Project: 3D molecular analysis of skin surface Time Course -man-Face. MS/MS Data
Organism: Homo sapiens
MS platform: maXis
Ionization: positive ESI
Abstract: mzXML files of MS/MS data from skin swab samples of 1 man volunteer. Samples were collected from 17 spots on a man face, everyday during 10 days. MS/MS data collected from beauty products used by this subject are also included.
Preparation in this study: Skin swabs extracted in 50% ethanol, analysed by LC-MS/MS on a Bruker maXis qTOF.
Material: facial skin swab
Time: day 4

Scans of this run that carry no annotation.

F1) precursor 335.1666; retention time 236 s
'333.203','28'
'333.174','60'
'333.108','48'
'332.680','43'
'323.217','8'
'321.318','68'
'312.936','75'
'303.127','57'
'296.164','57'
'295.028','70'
'290.174','32'
'276.860','18'
'275.167','73'
'264.030','58'
'233.190','73'
'233.054','65'
'225.140','67'
'221.076','38'
'194.078','70'
'173.158','37'
'149.061','100'
'137.057','95'
'118.064','60'
'105.067','67'

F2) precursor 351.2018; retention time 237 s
'349.196','100'
'349.155','30'
'335.189','25'
'333.222','34'
'320.305','35'
'307.157','24'
'299.134','26'
'295.185','27'
'289.049','28'
'288.731','25'
'257.072','33'
'247.130','29'
'246.152','28'
'235.144','27'
'215.197','33'
'209.078','23'
'207.145','23'
'204.160','27'
'183.085','23'
'179.138','30'
'171.799','22'
'171.199','22'
'167.104','22'
'165.055','26'
'139.110','24'
'123.955','23'
'86.100','23'
'81.035','24'

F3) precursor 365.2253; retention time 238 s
'365.225','100'
'363.213','78'
'363.171','45'
'355.102','26'
'350.165','23'
'345.677','43'
'341.096','39'
'332.113','21'
'321.093','40'
'314.074','33'
'313.108','32'
'302.178','41'
'300.023','36'
'299.111','29'
'285.145','41'
'283.154','27'
'279.166','37'
'262.206','36'
'254.119','43'
'207.097','30'
'159.822','33'
'153.039','32'
'145.825','36'
'145.062','31'
'139.042','30'
'118.943','35'
'105.073','19'
'99.045','33'

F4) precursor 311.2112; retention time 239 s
'309.173','49'
'309.148','70'
'294.208','43'
'294.140','45'
'293.209','46'
'293.161','44'
'276.201','52'
'275.199','56'
'251.139','52'
'247.243','46'
'247.196','38'
'238.158','49'
'217.157','47'
'212.174','40'
'211.168','100'
'211.065','56'
'207.139','37'
'202.083','40'
'194.167','43'
'193.150','51'
'183.100','40'
'175.146','40'
'163.191','58'
'159.115','42'
'140.060','40'
'127.108','53'
'119.089','63'
'81.954','46'

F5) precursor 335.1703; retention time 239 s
'333.210','76'
'333.168','71'
'332.099','63'
'319.141','31'
'317.139','100'
'315.246','49'
'311.205','25'
'291.076','81'
'274.701','41'
'253.174','80'
'235.970','53'
'231.137','73'
'216.870','80'
'215.065','56'
'208.103','100'
'207.139','75'
'180.844','19'
'169.101','85'
'168.078','90'
'165.090','69'
'137.059','51'
'127.079','81'
'122.030','68'
'91.949','73'

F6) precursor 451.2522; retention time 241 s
'449.312','23'
'449.251','100'
'449.026','18'
'431.212','36'
'426.766','22'
'425.209','22'
'417.260','16'
'393.270','19'
'392.186','28'
'391.225','22'
'382.223','28'
'351.215','21'
'347.407','16'
'324.314','20'
'321.185','17'
'310.209','20'
'306.135','29'
'303.196','22'
'289.153','21'
'284.133','30'
'246.136','24'
'245.147','28'
'237.026','17'
'235.130','29'
'228.130','18'
'221.165','22'
'201.108','18'
'109.101','19'

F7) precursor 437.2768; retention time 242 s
'435.334','16'
'435.278','72'
'435.238','100'
'435.189','28'
'434.262','18'
'418.233','18'
'417.244','26'
'400.254','26'
'391.213','29'
'378.268','30'
'377.235','21'
'374.191','20'
'357.127','25'
'328.132','41'
'319.184','26'
'279.279','14'
'266.081','17'
'256.109','20'
'239.071','28'
'222.217','31'
'221.088','15'
'217.903','23'
'217.142','26'
'213.865','25'
'212.113','31'
'160.204','14'
'116.978','25'
'100.112','29'

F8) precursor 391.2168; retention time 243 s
'389.231','36'
'389.190','37'
'384.737','41'
'384.237','35'
'377.328','41'
'375.225','34'
'373.223','100'
'361.094','31'
'360.172','45'
'359.112','32'
'355.211','31'
'352.187','39'
'335.251','31'
'327.152','32'
'310.136','37'
'294.177','41'
'262.114','33'
'245.146','35'
'230.109','32'
'216.112','36'
'213.108','32'
'209.086','30'
'203.120','42'
'203.097','39'
'188.083','28'
'167.071','47'
'145.098','31'
'119.091','38'

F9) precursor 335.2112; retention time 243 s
'333.205','100'
'333.169','34'
'333.112','52'
'319.209','50'
'294.184','54'
'293.113','56'
'291.212','44'
'285.355','69'
'281.198','54'
'279.149','44'
'277.174','46'
'274.022','25'
'271.081','46'
'253.183','46'
'252.162','46'
'226.108','46'
'219.210','40'
'209.086','57'
'162.059','72'
'143.086','54'
'139.004','57'
'119.091','36'
'116.061','56'
'99.047','8'

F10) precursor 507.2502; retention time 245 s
'505.277','100'
'505.183','60'
'490.145','53'
'471.277','48'
'471.195','48'
'469.261','48'
'449.246','48'
'448.255','64'
'447.290','65'
'384.948','56'
'366.116','64'
'359.259','51'
'322.100','49'
'313.129','48'
'293.079','57'
'282.140','68'
'272.907','60'
'253.152','51'
'237.103','48'
'225.077','51'
'213.120','76'
'203.058','59'
'186.985','49'
'173.074','49'
'147.088','60'
'143.086','47'
'120.083','48'
'110.072','88'

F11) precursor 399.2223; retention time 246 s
'397.261','50'
'397.188','100'
'397.105','68'
'396.311','47'
'396.261','35'
'383.333','65'
'383.239','56'
'383.212','44'
'381.193','43'
'379.241','35'
'339.917','54'
'337.902','51'
'325.208','42'
'316.130','28'
'299.159','53'
'293.165','43'
'293.141','61'
'287.204','51'
'262.106','57'
'253.181','49'
'245.983','33'
'240.134','56'
'189.163','57'
'186.028','38'
'147.117','74'
'147.078','58'
'103.012','44'

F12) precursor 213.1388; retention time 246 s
'211.125','47'
'195.142','54'
'193.084','34'
'182.089','51'
'175.149','95'
'175.115','35'
'155.104','40'
'141.094','44'
'135.134','16'
'135.117','100'
'125.982','13'
'124.121','41'

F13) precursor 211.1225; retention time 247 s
'209.122','63'
'202.018','28'
'200.096','100'
'193.148','83'
'193.128','100'
'193.051','50'
'191.136','70'
'191.101','93'
'184.092','81'
'175.151','41'
'170.960','63'
'157.083','67'
'153.123','69'
'147.117','67'
'140.971','96'
'133.100','100'
'126.103','56'
'123.121','54'
'121.065','37'
'119.124','9'
'119.080','72'

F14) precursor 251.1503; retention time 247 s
'249.143','100'
'246.242','28'
'242.134','64'
'233.155','57'
'221.103','42'
'200.099','70'
'193.087','32'
'189.069','15'
'147.119','51'
'147.076','44'
'135.116','54'
'132.989','51'
'129.070','37'
'113.990','17'
'110.976','46'
'85.014','52'

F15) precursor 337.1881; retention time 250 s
'335.215','100'
'335.185','89'
'335.125','69'
'333.020','27'
'327.278','73'
'322.149','52'
'316.151','61'
'301.130','55'
'289.312','56'
'285.096','74'
'279.159','35'
'274.698','60'
'264.130','60'
'250.121','19'
'233.147','61'
'207.136','45'
'199.219','23'
'197.095','60'
'192.904','65'
'157.987','52'
'154.139','58'
'133.105','77'
'129.052','98'
'128.014','66'

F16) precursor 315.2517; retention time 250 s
'313.277','9'
'313.159','16'
'298.941','12'
'297.927','9'
'292.068','15'
'273.956','16'
'273.179','21'
'272.081','23'
'268.981','18'
'249.187','13'
'247.894','14'
'222.157','8'
'217.956','12'
'214.211','11'
'213.207','29'
'212.201','100'
'208.939','16'
'207.942','16'
'206.939','17'
'205.139','13'
'197.976','17'
'184.100','14'
'155.143','19'
'149.054','16'
'147.931','14'
'143.952','17'
'141.091','13'
'110.030','13'

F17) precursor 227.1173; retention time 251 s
'207.134','44'
'206.942','40'
'204.803','64'
'197.763','10'
'191.172','59'
'188.941','62'
'187.072','29'
'180.170','70'
'179.143','73'
'166.960','48'
'159.968','87'
'158.965','65'
'156.174','54'
'139.112','54'
'129.081','76'
'125.096','59'
'118.035','100'
'97.106','27'

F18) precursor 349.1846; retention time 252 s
'347.226','63'
'347.180','56'
'347.125','37'
'331.214','29'
'329.171','48'
'311.198','50'
'309.141','22'
'295.226','36'
'293.205','100'
'287.099','29'
'283.048','6'
'265.007','35'
'253.196','63'
'251.176','53'
'241.190','49'
'239.176','80'
'237.109','64'
'229.087','57'
'226.977','6'
'217.201','55'
'203.174','21'
'155.091','45'
'151.820','70'
'120.081','57'
'87.019','64'

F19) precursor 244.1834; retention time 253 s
'242.112','8'
'234.048','7'
'227.897','7'
'227.179','38'
'226.180','100'
'226.135','11'
'226.093','8'
'225.941','9'
'225.152','7'
'222.062','11'
'211.114','10'
'209.167','7'
'209.145','7'
'208.196','13'
'208.173','30'
'203.063','8'
'203.038','11'
'202.044','9'
'198.180','8'
'191.133','10'
'187.080','8'
'177.981','7'
'163.145','7'
'153.093','10'
'136.996','9'
'117.054','10'
'91.054','11'
'90.075','6'

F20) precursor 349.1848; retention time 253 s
'347.236','48'
'347.179','100'
'329.254','61'
'323.183','52'
'322.185','72'
'321.685','59'
'302.888','68'
'296.288','33'
'282.017','62'
'271.176','65'
'240.150','26'
'237.115','51'
'207.016','93'
'197.187','30'
'177.056','41'
'174.028','28'
'169.091','71'
'151.965','45'
'131.830','20'
'88.880','22'

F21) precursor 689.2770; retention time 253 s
'687.386','35'
'685.613','100'
'655.302','45'
'623.214','58'
'621.223','62'
'601.358','32'
'600.255','52'
'595.690','68'
'572.197','64'
'565.205','53'
'554.801','62'
'510.187','52'
'507.296','42'
'475.087','53'
'435.864','36'
'391.205','47'
'356.127','35'
'352.164','65'
'338.081','55'
'334.111','65'
'325.179','48'
'315.020','44'
'309.138','44'
'259.160','53'
'215.063','71'
'211.175','50'
'138.020','53'
'120.090','82'

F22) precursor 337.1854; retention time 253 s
'335.231','81'
'335.180','84'
'335.149','82'
'318.704','27'
'317.122','63'
'308.910','66'
'307.129','50'
'301.183','45'
'295.093','58'
'292.085','52'
'291.198','66'
'283.855','79'
'278.203','82'
'235.124','53'
'223.099','73'
'221.046','44'
'195.127','100'
'191.907','71'
'124.861','60'
'106.050','81'

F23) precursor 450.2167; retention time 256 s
'450.216','30'
'448.290','62'
'447.293','40'
'435.208','31'
'434.206','80'
'433.206','100'
'431.210','28'
'416.240','25'
'413.257','27'
'405.265','25'
'389.145','29'
'370.945','31'
'355.935','34'
'341.188','28'
'321.218','40'
'310.160','26'
'293.151','31'
'283.157','35'
'267.140','47'
'256.163','30'
'245.134','26'
'233.114','32'
'233.078','32'
'227.124','27'
'226.108','31'
'158.113','40'
'152.070','33'
'110.064','42'

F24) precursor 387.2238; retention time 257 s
'384.225','84'
'369.194','67'
'359.923','60'
'356.097','96'
'349.272','95'
'344.205','68'
'323.168','70'
'293.198','63'
'285.170','56'
'285.106','100'
'270.793','63'
'270.174','53'
'268.072','60'
'265.134','79'
'258.189','86'
'256.201','96'
'251.126','68'
'245.143','67'
'245.044','70'
'231.203','56'
'221.230','56'
'221.079','72'
'217.075','51'
'214.138','61'
'203.092','56'
'171.097','81'
'143.098','77'
'95.084','65'

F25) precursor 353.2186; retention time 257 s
'351.272','65'
'351.217','63'
'351.082','60'
'350.273','56'
'337.207','69'
'327.397','89'
'327.159','77'
'319.191','69'
'315.193','52'
'314.289','38'
'311.142','35'
'310.237','40'
'293.100','85'
'285.169','85'
'275.160','73'
'256.956','85'
'235.851','48'
'233.190','54'
'209.089','63'
'203.134','75'
'183.027','52'
'181.066','75'
'159.118','73'
'151.068','73'
'141.093','100'
'139.070','69'
'126.078','85'
'94.039','29'

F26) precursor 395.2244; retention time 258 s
'393.248','82'
'393.203','100'
'378.221','41'
'365.221','36'
'361.140','35'
'351.223','47'
'349.201','42'
'348.253','49'
'343.228','54'
'335.178','20'
'332.356','36'
'331.193','59'
'329.200','43'
'327.220','24'
'317.093','46'
'311.174','46'
'307.132','43'
'303.193','41'
'297.858','55'
'279.196','49'
'279.153','31'
'275.147','49'
'234.200','53'
'225.107','64'
'211.143','73'
'207.093','45'
'168.145','38'
'145.096','41'

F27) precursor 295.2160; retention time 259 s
'295.220','31'
'293.208','40'
'293.174','74'
'293.059','35'
'286.136','31'
'279.742','23'
'278.139','26'
'277.213','100'
'259.198','26'
'257.995','17'
'257.247','30'
'255.230','63'
'252.158','45'
'251.173','31'
'241.199','25'
'238.081','50'
'235.164','33'
'233.227','26'
'232.923','15'
'221.088','29'
'213.152','30'
'207.108','39'
'191.175','24'
'189.111','35'
'155.114','46'
'152.119','34'
'147.109','16'
'94.865','31'

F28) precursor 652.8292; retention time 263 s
'651.262','37'
'650.209','38'
'638.449','32'
'611.104','32'
'578.445','52'
'563.186','32'
'538.311','31'
'515.722','34'
'491.277','51'
'470.050','57'
'453.117','33'
'451.221','43'
'437.710','34'
'436.138','37'
'434.157','30'
'400.216','34'
'365.221','36'
'357.920','33'
'343.231','36'
'343.190','34'
'338.925','77'
'337.924','100'
'337.187','63'
'255.971','33'
'200.770','31'
'185.087','30'
'161.057','31'
'127.034','32'

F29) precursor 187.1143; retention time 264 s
'185.117','51'
'184.119','91'
'181.943','62'
'165.981','56'
'163.112','57'
'162.013','68'
'146.191','69'
'145.930','57'
'145.100','62'
'141.093','100'
'132.067','72'
'125.094','59'
'104.065','65'

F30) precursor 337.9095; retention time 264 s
'336.257','68'
'336.228','64'
'336.186','55'
'335.228','32'
'334.824','25'
'333.841','75'
'299.106','100'
'269.073','82'
'259.855','11'
'249.155','59'
'239.120','82'
'238.201','66'
'238.167','89'
'237.151','100'
'233.977','70'
'229.913','50'
'223.131','84'
'179.098','77'
'151.073','48'
